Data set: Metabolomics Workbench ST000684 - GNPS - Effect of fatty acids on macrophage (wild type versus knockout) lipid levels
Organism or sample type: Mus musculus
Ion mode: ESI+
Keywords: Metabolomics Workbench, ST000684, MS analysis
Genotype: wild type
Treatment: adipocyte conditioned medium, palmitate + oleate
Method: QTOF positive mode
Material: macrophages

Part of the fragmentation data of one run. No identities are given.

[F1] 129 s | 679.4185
strong (>30%): 401.265
medium (5-30%): 301.139 301.210 679.421

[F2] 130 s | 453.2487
strong (>30%): 319.194
medium (5-30%): 311.170 343.201 393.151 393.180 393.228 417.234 418.330 435.300
weak (<5%): 299.311 310.168 327.251 407.294 436.368

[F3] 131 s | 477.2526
strong (>30%): 343.192 477.249
medium (5-30%): 295.194 296.197 297.197 357.222 417.230 436.286
weak (<5%): 356.220 417.267 442.325

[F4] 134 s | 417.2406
strong (>30%): 417.240
medium (5-30%): 296.197 297.198 399.323
weak (<5%): 59.063 279.217 295.195 357.217 357.245 381.311 382.324 399.292 400.257 400.314

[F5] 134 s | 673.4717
strong (>30%): 343.194 417.236 490.363 553.437 614.353
medium (5-30%): 295.195 296.195 297.198 551.437 552.441 613.463 613.490
weak (<5%): 489.347 656.520

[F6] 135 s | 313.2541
strong (>30%): 91.055 149.022 295.194 313.253
medium (5-30%): 205.085
weak (<5%): 131.085 185.130 201.165 215.181 239.071 295.246

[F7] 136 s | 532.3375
strong (>30%): 473.266 532.338
medium (5-30%): 391.323
weak (<5%): 104.108 146.983 275.281 327.273 369.201 429.285 472.322 479.235 497.365 497.392 514.325

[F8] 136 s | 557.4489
strong (>30%): 301.211 557.443
medium (5-30%): 301.140 437.204 497.275 498.307 499.284
weak (<5%): 295.203 437.236 497.207 497.302

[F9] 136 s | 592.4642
strong (>30%): 295.193 551.436
medium (5-30%): 533.320 592.466
weak (<5%): 428.271 431.155 534.354 534.393

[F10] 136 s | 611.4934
strong (>30%): 295.195 551.433
weak (<5%): 313.203 355.219 593.358

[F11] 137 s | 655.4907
strong (>30%): 301.211 377.266 655.485
medium (5-30%): 279.217 301.140 325.210 399.242 399.264 535.459 573.409 595.476 595.504
weak (<5%): 595.396 595.430

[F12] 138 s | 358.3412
strong (>30%): 59.063 341.093
medium (5-30%): 298.199 317.198 323.296 340.341 340.362 341.259 341.298
weak (<5%): 152.066 229.041 263.243 323.152 340.313

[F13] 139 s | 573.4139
strong (>30%): 453.183 573.417
medium (5-30%): 426.326
weak (<5%): 59.064 217.057 261.042 295.193 299.159 300.150 317.184 417.956 425.317 513.226 538.448

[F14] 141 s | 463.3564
strong (>30%): 463.358
medium (5-30%): 59.062 88.112 403.214
weak (<5%): 286.245 301.144 362.225 380.209 389.199 403.316 404.207 427.367 428.297 445.343

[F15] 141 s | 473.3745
strong (>30%): 59.062 295.198 413.269 413.322 415.321 415.342
medium (5-30%): 88.111 353.152 353.201 353.252 413.246 438.315 438.340 455.319

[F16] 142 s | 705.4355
strong (>30%): 427.284 705.436
medium (5-30%): 301.139 301.296 330.342 661.423 687.401
weak (<5%): 184.075 327.222 351.233 401.275 645.401 645.424 645.468

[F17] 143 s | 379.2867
strong (>30%): 379.284
medium (5-30%): 232.075 250.086 287.232 321.210 361.289
weak (<5%): 101.106 157.102 204.078 207.119 211.153 249.162 338.192 361.309

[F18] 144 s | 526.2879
strong (>30%): 465.235 526.288
weak (<5%): 167.978 184.072 186.073 341.305 362.212 406.180 406.201 483.249 508.330 508.363 508.397

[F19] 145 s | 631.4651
strong (>30%): 327.226 631.464
weak (<5%): 546.361 572.350

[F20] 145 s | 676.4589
strong (>30%): 676.451
medium (5-30%): 184.073 616.176
weak (<5%): 279.163 394.217 398.246 453.352 616.346 617.344 618.352 641.457 658.371 658.411

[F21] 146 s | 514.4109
strong (>30%): 497.384 514.410
medium (5-30%): 125.023 171.027 227.090 247.131 435.381 441.324 451.377 479.378
weak (<5%): 165.094 181.085 456.302 473.327

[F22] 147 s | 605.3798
strong (>30%): 301.143 321.211 322.213 323.216 327.227
medium (5-30%): 544.197 545.303
weak (<5%): 59.065 305.229 326.311 468.223 587.275

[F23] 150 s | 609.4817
strong (>30%): 327.226
medium (5-30%): 313.155 326.198 551.406
weak (<5%): 149.024 314.139 314.268 327.161 331.345 459.232 549.238 607.455

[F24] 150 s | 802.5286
strong (>30%): 459.217 520.273 741.471
medium (5-30%): 661.471
weak (<5%): 313.275 742.346 742.390 766.487 784.438 784.503

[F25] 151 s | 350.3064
strong (>30%): 315.279 350.302
medium (5-30%): 241.243 333.287
weak (<5%): 57.072 71.086 83.088 95.085 151.097 240.242 313.272 314.278 332.302 333.191

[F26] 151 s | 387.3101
strong (>30%): 327.227 387.308
weak (<5%): 59.062 173.127 301.147 313.268 313.283 326.333 327.085 346.179 370.302 370.340

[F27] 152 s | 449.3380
strong (>30%): 449.338
medium (5-30%): 59.062 340.272 376.321 414.311 432.320
weak (<5%): 145.098 146.104 157.097 201.162 234.134 325.215 389.225 389.351

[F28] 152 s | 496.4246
strong (>30%): 479.394 496.420
medium (5-30%): 89.061 283.178
weak (<5%): 85.105 133.085 177.114 285.280 355.331 435.371 436.261 455.298 455.323 478.320

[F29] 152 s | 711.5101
strong (>30%): 651.486
medium (5-30%): 295.197 429.251 711.504
weak (<5%): 321.210 369.228

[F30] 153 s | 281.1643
strong (>30%): 149.023 150.026 151.028
medium (5-30%): 122.033 206.088 207.091 281.164
weak (<5%): 65.039 121.029 123.033 127.089 205.086

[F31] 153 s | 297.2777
strong (>30%): 149.023 150.026 280.161
medium (5-30%): 205.084 206.089 297.277
weak (<5%): 121.029 122.030 247.242 255.223 279.159 280.199

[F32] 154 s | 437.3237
strong (>30%): 437.321
medium (5-30%): 261.043 336.184 377.130
weak (<5%): 217.051 256.960 301.213 355.274 363.291 375.241 405.336 419.353 420.239 420.320

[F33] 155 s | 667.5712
strong (>30%): 337.293
medium (5-30%): 552.502 667.566
weak (<5%): 336.292

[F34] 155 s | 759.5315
strong (>30%): 429.254 699.507 759.530
medium (5-30%): 295.197 369.229 387.240 607.462 625.470

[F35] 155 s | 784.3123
strong (>30%): 767.291
medium (5-30%): 309.283 649.212 784.323
weak (<5%): 571.158 689.228 689.262 724.488

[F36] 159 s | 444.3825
strong (>30%): 444.377
medium (5-30%): 59.062 185.119 310.170 395.323 409.366 427.348
weak (<5%): 88.113 205.998 311.288 359.285 384.206 409.331 427.376

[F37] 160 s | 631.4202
strong (>30%): 301.140
medium (5-30%): 353.265 631.422

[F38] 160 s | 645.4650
strong (>30%): 645.470
medium (5-30%): 315.227
weak (<5%): 89.059 133.084 177.114 363.306 364.317 367.214 367.259 375.247 454.366 504.332 636.958 637.468

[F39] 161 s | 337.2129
strong (>30%): 59.062 337.214
medium (5-30%): 279.091 319.277
weak (<5%): 99.062 216.947 254.150

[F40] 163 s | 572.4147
strong (>30%): 425.323 572.415
medium (5-30%): 299.149
weak (<5%): 113.061 293.143 293.213 327.181 397.297 439.346 537.276 537.416 537.481 555.398 555.496

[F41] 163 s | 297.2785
strong (>30%): 149.023 150.026 280.163
medium (5-30%): 205.085 206.089 297.279
weak (<5%): 121.028 122.033 255.135 279.260

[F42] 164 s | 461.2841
strong (>30%): 379.282 461.290
medium (5-30%): 104.991 426.338
weak (<5%): 383.337 387.231 401.260

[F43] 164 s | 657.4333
strong (>30%): 301.141
medium (5-30%): 379.282 657.441
weak (<5%): 301.074 301.215

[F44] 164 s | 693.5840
strong (>30%): 363.308
medium (5-30%): 337.290 415.280 578.526 693.585
weak (<5%): 337.261 362.306 413.249 423.422 505.347 658.419 675.452 676.319 676.377

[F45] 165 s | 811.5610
strong (>30%): 321.210 455.269 811.563
medium (5-30%): 395.246 659.493 751.542
weak (<5%): 677.500

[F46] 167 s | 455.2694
strong (>30%): 321.211 455.270
medium (5-30%): 395.247

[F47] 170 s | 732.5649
strong (>30%): 339.287 340.295 357.300 358.304 359.306 374.328 375.332 376.275 376.332 554.420 554.923
medium (5-30%): 265.253 266.258 341.296

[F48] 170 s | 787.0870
strong (>30%): 321.211 395.247 429.300 430.303 430.790 431.224 431.297 608.936 609.436 659.493 751.549
medium (5-30%): 640.425 646.476 714.457

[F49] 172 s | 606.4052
strong (>30%): 328.322 606.412
medium (5-30%): 310.312 547.337
weak (<5%): 104.107 250.177 250.198 311.209 392.293 425.333 465.357 548.435 571.413 589.466

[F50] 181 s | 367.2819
strong (>30%): 88.112 89.115
medium (5-30%): 322.315 349.297 349.324
weak (<5%): 88.083 89.070 301.143 322.298 335.295

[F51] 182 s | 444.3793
strong (>30%): 444.381
medium (5-30%): 59.062 395.315 427.337 427.376
weak (<5%): 102.129 185.118 315.256 363.285 363.305 377.305 399.254 409.343 409.367

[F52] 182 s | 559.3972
strong (>30%): 559.397
medium (5-30%): 59.063
weak (<5%): 88.114 113.061 128.951 292.165 412.320 439.317 499.167 499.264 524.414 524.431 542.293 542.423

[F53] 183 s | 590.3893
strong (>30%): 590.385
medium (5-30%): 294.309 322.106 573.340 573.405
weak (<5%): 185.082 392.293 427.297 447.267 478.343 555.388 555.433 573.302 573.371

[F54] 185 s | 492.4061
strong (>30%): 363.173 419.237 475.299 492.400
medium (5-30%): 102.130 251.048 307.108 320.324
weak (<5%): 214.151 301.142 369.020 411.321 419.377 475.350

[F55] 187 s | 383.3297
strong (>30%): 323.226 383.326
medium (5-30%): 301.140 365.317
weak (<5%): 81.072 185.137 225.164 273.263 309.203 309.276 324.229 366.357

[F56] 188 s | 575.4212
strong (>30%): 149.022 279.159 280.163 575.423
medium (5-30%): 59.063 150.026 205.088 206.090 387.304 499.352
weak (<5%): 296.194 297.200 412.322 499.376

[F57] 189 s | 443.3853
strong (>30%): 309.209 323.226 425.375
medium (5-30%): 256.263 383.246 443.387
weak (<5%): 123.116 322.310 324.231 341.238 378.368

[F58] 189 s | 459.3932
strong (>30%): 459.391
medium (5-30%): 59.063 301.128 339.200 399.249 410.358 441.355 442.330
weak (<5%): 197.082 301.146 399.327 424.390 441.368 442.404

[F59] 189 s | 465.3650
strong (>30%): 405.230 465.364
medium (5-30%): 323.226 396.383 418.364
weak (<5%): 256.265 364.251 383.251 424.320 429.372 430.264 430.284 447.379 448.276

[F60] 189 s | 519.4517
strong (>30%): 475.376 519.446
medium (5-30%): 59.062 159.064 160.066 381.300 382.301 442.326 484.377 501.349 502.402
weak (<5%): 491.373 502.332 502.368

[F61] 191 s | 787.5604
strong (>30%): 443.267 787.553
medium (5-30%): 309.210 383.244 635.487 653.498 727.540
weak (<5%): 401.255 503.190 628.470 646.473 667.514

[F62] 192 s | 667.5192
strong (>30%): 667.517
medium (5-30%): 309.209 323.226 607.496
weak (<5%): 301.146 323.311 351.310 365.241 383.249 415.277 552.509 607.381 649.497

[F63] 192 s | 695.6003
strong (>30%): 351.308 695.598
medium (5-30%): 580.538
weak (<5%): 350.301

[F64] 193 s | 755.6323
strong (>30%): 755.635
medium (5-30%): 411.247 695.509
weak (<5%): 59.063 329.242 397.227 411.312 439.310 449.323 695.442 697.412 737.470 738.489 738.521

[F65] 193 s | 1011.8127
strong (>30%): 667.514 1011.806
medium (5-30%): 727.558 951.717
weak (<5%): 309.210 653.520 727.535 951.777 951.813

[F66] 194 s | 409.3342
strong (>30%): 149.022 150.025 351.307 392.287
medium (5-30%): 136.042 167.033 168.037 221.173 222.177 250.182 251.180 280.170 308.253 392.354

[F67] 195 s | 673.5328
strong (>30%): 329.241 613.503 638.464
medium (5-30%): 227.126 367.281 381.227 395.310 399.241 400.241 467.376 468.379 484.366
weak (<5%): 656.462 656.492

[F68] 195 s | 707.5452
strong (>30%): 647.460 707.550
medium (5-30%): 301.149 317.113 423.277 429.185 429.240 429.263 430.266 647.498 647.548 663.456 690.430 690.526

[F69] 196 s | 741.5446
strong (>30%): 741.543
medium (5-30%): 397.288 413.279 414.267 457.290 463.425 681.423 681.532 724.510 724.547
weak (<5%): 59.062 463.371 681.344 724.414

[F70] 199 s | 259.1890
strong (>30%): 98.975 158.011
medium (5-30%): 88.106 115.091 116.075 157.016 158.997 200.052 200.126 217.146 218.053 242.134 242.182 259.193

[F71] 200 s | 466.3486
strong (>30%): 466.349
medium (5-30%): 59.062 408.295
weak (<5%): 88.115 109.105 294.321 305.234 312.331 344.020 406.224 431.226 449.366 449.376 449.396

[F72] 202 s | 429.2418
strong (>30%): 59.062 429.240
weak (<5%): 88.113 301.149 362.314 380.336 383.333 394.376 411.332 412.366

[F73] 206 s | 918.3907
strong (>30%): 807.322 901.361 918.391
medium (5-30%): 767.286
weak (<5%): 649.213 689.253 783.276

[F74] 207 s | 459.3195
strong (>30%): 69.046 88.114 89.117 301.137
medium (5-30%): 59.066 149.027 301.153 301.209 378.387 399.244 399.303 399.340 410.317 442.275

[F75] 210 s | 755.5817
strong (>30%): 413.265 755.576
medium (5-30%): 365.302
weak (<5%): 365.138 397.295

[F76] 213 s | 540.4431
strong (>30%): 191.106 253.107 523.401
medium (5-30%): 165.089 189.091 193.086 207.101 209.116 211.093 217.085 235.096 271.117 505.393 522.409

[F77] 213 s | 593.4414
strong (>30%): 593.441
medium (5-30%): 133.085 584.930 585.427
weak (<5%): 89.060 177.110 221.135 265.166 341.342 385.361 397.232 450.272 463.302 535.334

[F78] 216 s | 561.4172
strong (>30%): 88.112 123.119 171.145 381.298 459.396 501.242 501.325 502.335 526.411 543.496 544.395
medium (5-30%): 398.324 405.222 470.385

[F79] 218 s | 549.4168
strong (>30%): 549.418
medium (5-30%): 133.086 317.106 489.256 540.904 541.404
weak (<5%): 89.060 177.112 204.979 221.137 406.246 406.754 414.763 532.386

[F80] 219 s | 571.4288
strong (>30%): 571.427
medium (5-30%): 413.265 562.910 563.416
weak (<5%): 59.061 89.061 133.085 177.108 293.215 428.261 513.278 553.367 554.412 562.933

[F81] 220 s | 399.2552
strong (>30%): 175.014 399.256
medium (5-30%): 88.110 199.073 256.956 299.159 325.237 338.970 362.798 364.328 381.305 381.325 381.357 382.362

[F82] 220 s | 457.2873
strong (>30%): 323.228 397.293
medium (5-30%): 59.063 198.982 285.175 401.226 416.276
weak (<5%): 173.041 180.972 337.234 342.308 423.247 439.387 440.267

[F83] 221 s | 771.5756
strong (>30%): 413.266
medium (5-30%): 184.076 753.480 754.563 771.576
weak (<5%): 365.262 381.303 407.239 408.239 586.465 612.490 630.504 656.591 753.517

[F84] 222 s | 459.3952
strong (>30%): 59.063 459.397
medium (5-30%): 69.046 301.140
weak (<5%): 67.061 325.234 378.313 399.252 399.291 410.350 441.340 442.342 442.391

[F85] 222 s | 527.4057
strong (>30%): 527.404
medium (5-30%): 89.060 133.085 177.115 199.127 510.396 518.888
weak (<5%): 255.226 297.316 342.308 384.239 392.750 509.418 519.412

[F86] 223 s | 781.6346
strong (>30%): 381.297 781.645
medium (5-30%): 391.318 413.270
weak (<5%): 184.075 380.085 503.452 708.562 763.529

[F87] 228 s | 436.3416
strong (>30%): 149.023 391.283 436.342
medium (5-30%): 167.034 279.157 377.124 419.374
weak (<5%): 113.133 261.041 261.146 365.314 376.279 383.330 401.336

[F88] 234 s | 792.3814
strong (>30%): 775.354
medium (5-30%): 657.274 697.304 792.382

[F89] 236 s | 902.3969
strong (>30%): 885.367
medium (5-30%): 689.243 767.289 807.322 886.368 902.394
weak (<5%): 649.212

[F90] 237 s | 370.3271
strong (>30%): 353.347
medium (5-30%): 59.062 88.120 95.090 100.040 227.191 249.837 302.141 317.303 353.290
weak (<5%): 222.801 324.331 325.331 335.309

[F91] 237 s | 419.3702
strong (>30%): 365.324 383.327 419.368
medium (5-30%): 149.020 199.156 289.255 384.324 401.350
weak (<5%): 157.098 171.113 185.132 197.132 227.177 355.338
